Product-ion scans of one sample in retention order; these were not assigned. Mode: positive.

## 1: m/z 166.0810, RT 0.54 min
91.0511   6.2
93.0668   4.6
102.0427   5.6
103.0517   100.0
104.0541   14.8
118.0609   4.5
119.0680   4.7
120.0777   95.7
121.0797   13.5

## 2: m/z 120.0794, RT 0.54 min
91.0508   16.5
102.0428   15.6
103.0505   100.0
104.0532   15.0
117.0521   3.8
118.0603   15.3
120.0757   19.5

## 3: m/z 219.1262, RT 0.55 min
104.0447   7.5
110.0663   9.1
120.0758   6.1
130.0600   100.0
131.0645   8.6
132.0392   91.9
132.0966   22.2
133.0415   8.8
147.0825   5.4
156.0707   5.4
157.0702   25.2
158.0543   71.4
173.1234   10.7
175.0791   18.9

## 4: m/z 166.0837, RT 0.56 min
91.0522   6.1
93.0678   3.7
102.0445   4.3
103.0530   100.0
104.0556   13.7
118.0628   4.4
119.0699   4.6
120.0795   90.5
121.0817   13.1

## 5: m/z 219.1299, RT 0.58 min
103.0515   6.7
110.0695   10.6
120.0777   5.8
128.1038   6.2
130.0623   89.9
131.0635   10.1
132.0415   83.6
132.0991   20.0
135.0652   6.0
156.0689   6.0
157.0726   30.4
158.0567   100.0
173.1253   15.6
175.0844   29.7

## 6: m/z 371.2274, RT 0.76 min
110.0694   57.9
120.0791   28.1
129.0657   56.2
129.1014   66.1
130.0855   100.0
136.0744   26.8
147.1114   64.6
169.0601   27.3
197.1270   91.5
198.1299   20.6
215.1378   21.5
223.1524   37.3
260.1953   38.9
371.2278   64.4

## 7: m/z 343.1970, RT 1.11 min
110.0691   22.8
118.0667   18.3
119.0484   18.5
129.1022   38.7
136.0746   100.0
142.0685   19.4
144.0847   18.3
146.0652   21.4
156.0772   28.4
188.0666   29.1
201.1215   20.3
207.1131   16.7
231.1698   17.4
235.1093   17.6

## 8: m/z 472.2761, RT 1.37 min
110.0708   25.1
132.1009   25.5
151.0829   32.6
156.0747   27.1
186.0760   23.2
201.1228   32.2
217.0814   27.5
233.1518   41.5
240.1335   51.9
241.1323   25.0
244.1635   36.9
245.1134   100.0
323.1677   27.3
341.1812   50.1

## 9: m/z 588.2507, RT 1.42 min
102.0530   17.8
181.0565   19.3
199.1066   48.0
213.0871   45.0
227.1023   90.1
228.1064   19.9
229.1185   38.4
284.1239   19.7
326.1681   22.9
344.1792   100.0
345.1849   22.3
401.2021   23.2
401.2443   20.6
586.3395   20.0

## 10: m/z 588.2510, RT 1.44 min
110.0676   13.9
183.1149   15.4
199.0711   13.9
199.1065   67.3
200.1059   14.5
213.0878   28.0
227.1016   100.0
229.1184   27.0
245.0765   17.5
324.1205   24.7
326.1693   18.5
342.1275   13.5
344.1813   78.2
383.1910   13.6

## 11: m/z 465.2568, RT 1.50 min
120.0806   57.2
129.1012   100.0
158.0572   23.2
175.0806   22.2
176.0377   21.5
181.0629   27.5
209.0531   23.0
212.1047   21.7
226.1536   53.6
341.1832   32.5
359.2021   21.3
391.7211   29.2
392.2485   26.2
460.2390   50.7

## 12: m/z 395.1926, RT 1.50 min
120.0806   100.0
121.0838   14.6
129.1034   12.7
135.0658   7.2
136.0747   14.8
141.0660   7.7
143.0455   9.6
150.0912   10.5
166.0866   10.5
167.0436   9.7
185.0546   21.3
203.0639   9.7
237.1227   7.3
309.1802   11.1

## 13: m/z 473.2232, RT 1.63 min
102.0560   19.7
112.0881   12.0
141.1001   15.1
156.1013   12.5
187.1424   14.6
195.0784   12.1
199.1049   12.5
201.0874   18.5
201.1220   59.0
216.0983   14.5
229.1196   23.2
231.0978   23.4
245.1120   100.0
246.1167   17.3

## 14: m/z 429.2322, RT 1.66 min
110.0687   11.7
120.0829   10.9
122.0566   10.4
129.1017   16.6
169.0964   11.8
175.0696   12.7
185.0916   14.3
187.1067   19.9
187.1492   10.3
199.0668   13.1
215.1376   100.0
217.1199   11.8
229.1562   19.8
330.1682   13.3

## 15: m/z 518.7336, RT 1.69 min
126.0537   24.8
129.1024   67.7
130.0450   22.7
187.1053   39.1
201.1231   100.0
202.1276   44.7
213.0839   30.2
217.0809   54.8
217.1191   78.4
218.1203   28.4
229.1180   40.5
245.0739   32.8
426.2365   23.1
490.2310   23.5

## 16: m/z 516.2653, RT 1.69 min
110.0721   21.9
129.1045   31.0
167.0869   22.4
173.1293   19.0
181.0579   31.0
187.1050   15.6
201.1237   65.8
217.0809   44.4
217.1170   100.0
229.1165   31.3
231.0930   16.4
241.0791   16.1
245.0765   25.6
359.1326   19.5

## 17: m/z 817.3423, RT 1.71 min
126.0542   38.8
202.0818   65.1
204.0876   63.3
249.1265   49.2
267.1324   100.0
268.1463   29.7
275.1375   47.7
285.1156   27.9
303.1247   51.6
405.1639   44.8
434.1804   25.0
451.1803   44.8
468.2081   77.3
671.2884   53.9

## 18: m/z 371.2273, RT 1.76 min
111.0914   20.6
120.0796   41.2
129.1020   100.0
130.0465   20.1
136.0766   27.1
147.0727   15.6
167.0901   15.4
181.0584   19.6
197.1265   20.9
236.1040   18.7
240.1334   29.7
258.1449   26.6
260.1947   17.9
299.2121   17.0

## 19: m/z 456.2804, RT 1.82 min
129.1019   72.4
159.0727   19.7
168.0794   20.0
213.1193   19.5
215.1374   26.7
222.1258   22.0
240.1321   100.0
245.1128   19.3
256.1677   23.4
311.2104   19.5
339.2023   46.8
340.2077   25.5
440.2424   21.1
456.2789   25.3

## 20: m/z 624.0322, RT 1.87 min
393.9698   4.3
413.9752   3.3
475.9926   3.2
477.9884   6.2
540.0048   15.6
558.0170   5.4
622.0298   100.0

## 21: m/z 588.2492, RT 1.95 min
159.0744   15.3
199.0697   17.6
199.1072   73.7
227.0633   13.2
227.1013   100.0
228.1040   14.8
229.1195   38.3
230.1208   16.2
245.0763   22.3
245.1124   14.3
247.1284   18.5
324.1166   32.0
344.1790   92.4
345.1866   26.5

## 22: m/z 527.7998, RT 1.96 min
102.0557   42.5
110.0702   21.5
115.0834   32.8
126.0899   18.3
129.1021   100.0
175.1419   69.6
181.0587   21.7
186.1215   34.1
196.1040   19.0
202.0769   18.7
213.1245   17.3
300.1571   16.6
371.2428   17.0
426.2817   27.6

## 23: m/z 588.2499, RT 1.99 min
129.1015   21.7
181.0576   20.9
183.1129   25.8
199.0688   28.0
199.1050   36.6
227.0992   100.0
229.1151   27.4
245.0762   34.8
324.1179   25.6
326.1707   34.2
344.1809   68.8
344.2209   20.1
345.1858   30.8
396.1361   24.1

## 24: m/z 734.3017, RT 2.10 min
129.1017   100.0
130.1035   16.9
198.1236   15.1
214.0897   14.1
226.1189   37.3
227.1133   13.4
244.1266   20.4
245.1398   18.0
284.1038   13.4
341.1743   17.7
355.1588   12.4
362.1363   30.3
495.6675   12.6
734.3029   52.0

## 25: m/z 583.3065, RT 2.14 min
129.1008   66.7
222.1214   20.9
227.1036   56.3
228.1038   31.6
240.1341   100.0
311.2061   28.1
321.1892   67.8
339.2010   54.9
351.1649   48.5
352.1654   28.4
422.2345   32.1
450.2391   20.6
468.2415   75.0
583.3092   43.1

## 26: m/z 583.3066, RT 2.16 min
129.1033   56.4
201.1216   22.3
209.0922   20.9
222.1221   33.8
227.1031   52.1
229.1170   21.0
240.1322   100.0
321.1906   39.0
339.2024   62.3
351.1642   34.4
440.2458   19.6
468.2448   51.9
469.2490   27.3
583.3071   37.7

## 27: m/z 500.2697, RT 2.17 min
129.1018   100.0
143.1152   13.9
147.0743   14.3
167.0801   25.6
240.1305   53.8
243.1726   15.3
257.1611   14.7
258.1455   14.1
260.1954   23.7
270.1867   16.4
356.1909   14.8
387.1852   31.6
447.2202   13.7
500.2720   68.5

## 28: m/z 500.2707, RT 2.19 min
129.1023   100.0
167.0824   13.4
173.0912   13.2
203.1013   18.5
213.0860   18.4
223.1221   11.5
226.1241   10.6
240.1337   37.9
243.1679   17.5
260.1939   41.9
299.1692   11.6
387.1877   23.9
482.2551   14.6
500.2673   49.9

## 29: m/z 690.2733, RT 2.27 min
129.1015   14.7
133.0612   9.9
156.0777   7.6
213.0829   14.2
215.1034   12.5
230.1131   100.0
231.0641   12.2
231.1171   25.0
288.1182   7.8
330.1273   37.2
331.1307   9.0
343.2002   8.5
410.1718   7.8
434.1844   12.6

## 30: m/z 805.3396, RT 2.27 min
129.1034   46.3
198.1199   13.4
209.0936   13.7
213.0841   23.8
221.0972   17.9
226.1161   45.2
244.1290   30.2
355.1651   20.5
373.1752   25.4
433.1745   40.8
585.2485   12.0
734.3204   13.8
787.3699   13.3
805.3403   100.0

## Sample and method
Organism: Homo sapiens
Acquired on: maXis
Preparation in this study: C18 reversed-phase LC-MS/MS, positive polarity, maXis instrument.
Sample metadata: clinical group: inflammatory bowel disease; material: stool; method: C18 LC-MS/MS, positive mode, maXis
Study: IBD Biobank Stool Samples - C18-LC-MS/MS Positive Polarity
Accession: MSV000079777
